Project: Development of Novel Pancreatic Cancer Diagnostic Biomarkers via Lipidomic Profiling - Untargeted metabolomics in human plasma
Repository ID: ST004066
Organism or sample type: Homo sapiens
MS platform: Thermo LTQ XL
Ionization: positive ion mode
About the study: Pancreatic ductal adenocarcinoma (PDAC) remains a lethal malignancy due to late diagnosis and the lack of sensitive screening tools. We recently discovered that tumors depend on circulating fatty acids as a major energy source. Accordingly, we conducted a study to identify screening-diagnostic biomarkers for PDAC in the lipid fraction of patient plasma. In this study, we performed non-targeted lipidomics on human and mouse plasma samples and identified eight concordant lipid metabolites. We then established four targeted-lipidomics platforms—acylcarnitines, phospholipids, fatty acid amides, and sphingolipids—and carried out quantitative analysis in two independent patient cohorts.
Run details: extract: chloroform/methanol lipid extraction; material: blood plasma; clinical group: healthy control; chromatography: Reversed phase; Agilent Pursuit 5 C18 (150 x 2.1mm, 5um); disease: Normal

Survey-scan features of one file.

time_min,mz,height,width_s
5.92,410.433,1.5e5,3
5.95,442.351,5.3e5,5
5.95,780.550,1.3e5,2
5.96,730.535,2.8e5,5
6.00,689.555,6.8e5,6
6.05,756.550,3.0e5,5
6.11,780.549,9.8e5,5
6.19,121.121,8.5e6,16
6.19,424.449,5.0e5,5
6.19,806.565,9.6e4,4
6.20,782.566,2.6e5,5
6.20,756.550,1.9e5,6
6.24,663.449,4.8e5,5
6.27,703.571,2.4e6,5
6.28,145.727,8.7e4,2
6.35,806.565,7.2e5,6
6.35,149.116,5.2e4,3
6.37,185.116,6.1e4,3
6.41,729.586,1.5e5,5
6.41,732.549,1.5e5,5
6.42,431.385,1.0e5,3
6.47,782.565,1.0e6,5
6.47,185.116,6.0e4,5
6.48,121.121,6.1e6,4
6.48,62.067,6.3e4,4
6.48,145.728,1.1e5,4
6.48,209.050,8.9e4,10
6.48,149.116,7.5e4,5
6.52,121.121,3.9e6,3
6.52,808.580,8.6e4,6
6.57,758.566,1.4e6,9
6.57,115.153,7.4e4,3
6.70,400.340,1.1e5,4
6.71,185.092,8.9e4,8
6.79,379.352,1.4e6,7
6.79,83.046,1.2e5,10
6.79,149.116,8.4e4,3
6.80,209.050,2.2e5,13
6.80,195.035,1.5e5,11
6.83,400.340,2.0e5,2
6.84,808.581,3.0e5,10
6.85,784.581,9.2e5,6
6.85,792.587,3.4e5,5
6.88,810.597,2.7e5,5
6.89,452.480,5.3e5,9
6.89,115.155,2.3e5,7
6.90,369.349,3.0e6,2
6.90,742.570,1.3e6,5
6.94,772.581,5.6e5,5
6.94,121.121,6.5e6,45
6.94,61.064,3.2e6,10
6.95,768.587,1.2e6,5
6.95,104.114,2.1e5,25
6.96,794.601,4.3e5,3
6.96,426.355,4.2e5,7
6.96,242.283,3.5e5,22
6.96,281.170,2.0e5,3
7.00,731.602,3.1e5,6
7.02,734.566,1.5e5,5
7.03,834.597,2.1e5,7
7.12,760.583,8.2e5,8
7.22,810.596,4.1e5,7
7.26,426.355,1.2e5,11
7.27,281.171,9.0e4,5
7.34,788.604,9.0e4,9
7.36,786.596,7.6e5,13
7.48,426.355,1.2e5,4
7.48,185.092,1.8e5,23
7.51,281.171,3.9e5,26
7.52,258.278,1.9e6,29
7.52,83.046,2.6e5,28
7.52,157.082,2.3e5,27
7.52,143.045,1.4e5,12
7.52,744.587,1.2e5,2
7.54,149.116,1.3e5,15
7.54,171.098,1.2e5,6
7.60,812.613,2.8e5,11
7.72,480.511,9.9e5,7
7.72,746.602,2.4e5,8
7.73,636.552,2.3e5,6
7.77,391.282,1.4e5,7
7.80,185.104,1.3e5,4
7.82,149.116,1.7e5,16
7.82,276.215,1.3e5,7
7.82,199.168,1.2e5,9
7.83,796.618,2.1e5,5
7.92,759.633,6.3e5,7
7.96,185.092,5.2e5,7
7.96,143.045,3.5e5,7
7.96,115.014,1.7e5,4
8.01,788.612,3.5e5,8
8.01,421.399,1.3e5,5
8.09,786.652,1.3e5,7
8.13,785.649,2.8e5,19
8.18,811.665,5.2e5,13
8.31,259.281,1.7e5,9
8.33,612.553,2.6e5,6
8.33,313.272,1.5e5,4
8.36,143.045,2.0e5,14
8.38,157.082,2.5e5,32
